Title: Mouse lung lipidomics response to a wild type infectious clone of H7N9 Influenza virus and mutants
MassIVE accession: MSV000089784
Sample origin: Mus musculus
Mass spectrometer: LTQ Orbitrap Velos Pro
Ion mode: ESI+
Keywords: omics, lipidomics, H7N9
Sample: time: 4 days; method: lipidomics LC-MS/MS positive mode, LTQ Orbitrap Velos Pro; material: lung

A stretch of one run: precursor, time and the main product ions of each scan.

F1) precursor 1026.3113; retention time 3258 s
S (33-100%) | 355.091 / 371.093 / 429.170 / 445.225 / 503.122 / 963.340
M (8-33%) | 267.027 / 281.073 / 341.034 / 502.163 / 519.157
W (0-8%) | 249.025 / 250.944 / 297.119 / 324.931 / 355.962 / 362.113 / 415.087 / 459.428 / 504.020 / 551.963 / 651.306 / 725.127 / 745.611 / 962.466 / 981.803 / 1007.996 / 1008.918

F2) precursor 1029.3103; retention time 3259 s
S (33-100%) | 281.116 / 355.135 / 357.209 / 371.120 / 429.243 / 430.136 / 431.143 / 432.178 / 503.094 / 504.215 / 505.244 / 506.281 / 966.233
M (8-33%) | 267.121 / 282.115 / 283.103 / 326.970 / 341.089 / 342.026 / 342.998 / 356.060 / 358.126 / 372.217 / 445.239 / 964.351 / 967.021 / 968.903 / 1012.000

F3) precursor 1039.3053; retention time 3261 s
S (33-100%) | 429.360 / 435.143 / 462.974 / 736.877 / 755.904 / 779.610 / 783.677 / 853.647 / 897.857 / 961.942 / 978.732 / 993.235 / 1007.708 / 1020.747 / 1021.984
M (8-33%) | 456.220 / 462.281 / 487.492 / 594.289 / 643.232 / 741.704 / 801.663 / 803.664 / 815.074 / 870.781 / 1004.327 / 1011.894

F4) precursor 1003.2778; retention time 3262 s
S (33-100%) | 1003.290
M (8-33%) | 968.148
W (0-8%) | 268.942 / 281.040 / 282.038 / 284.106 / 341.028 / 342.952 / 355.035 / 356.245 / 357.041 / 371.104 / 372.104 / 373.106 / 429.137 / 430.092 / 431.136 / 432.140 / 503.163 / 505.246 / 506.180 / 507.292 / 508.227 / 734.657 / 952.420 / 966.725 / 985.062 / 985.684

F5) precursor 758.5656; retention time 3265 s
S (33-100%) | 184.044 / 698.568
M (8-33%) | 699.540
W (0-8%) | 185.055 / 574.585 / 575.536 / 577.601 / 697.555 / 740.727

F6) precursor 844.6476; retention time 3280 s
S (33-100%) | 659.631 / 703.702
M (8-33%) | 183.956 / 784.903 / 785.640 / 786.735 / 826.757
W (0-8%) | 218.049 / 588.406 / 660.647 / 661.587 / 746.698 / 801.566 / 808.659 / 827.566

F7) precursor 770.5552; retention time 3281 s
S (33-100%) | 629.594
M (8-33%) | 184.013 / 627.628 / 628.759
W (0-8%) | 630.522 / 711.542

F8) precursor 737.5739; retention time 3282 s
S (33-100%) | 184.072 / 185.076
M (8-33%) | 186.077
W (0-8%) | 124.999 / 187.080

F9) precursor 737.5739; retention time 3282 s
S (33-100%) | 184.066 / 185.040
M (8-33%) | 186.016
W (0-8%) | 186.998

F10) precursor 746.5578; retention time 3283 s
S (33-100%) | 184.048 / 605.621
M (8-33%) | 577.618 / 603.682 / 604.672
W (0-8%) | 185.005 / 606.328 / 703.572

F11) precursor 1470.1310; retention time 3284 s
S (33-100%) | 734.703 / 735.675 / 736.677
M (8-33%) | 749.767
W (0-8%) | 748.708 / 750.721 / 917.789 / 918.771 / 919.771 / 1411.359

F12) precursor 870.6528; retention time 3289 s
S (33-100%) | 685.708 / 729.734 / 811.712 / 812.698 / 852.734
M (8-33%) | 184.206 / 586.265 / 788.736 / 810.731 / 852.031
W (0-8%) | 309.216 / 429.274 / 565.483 / 585.503 / 601.106 / 629.633 / 643.683 / 683.728 / 684.756 / 709.406 / 783.660 / 793.576 / 794.563 / 814.625 / 826.912 / 827.636 / 832.813 / 834.955
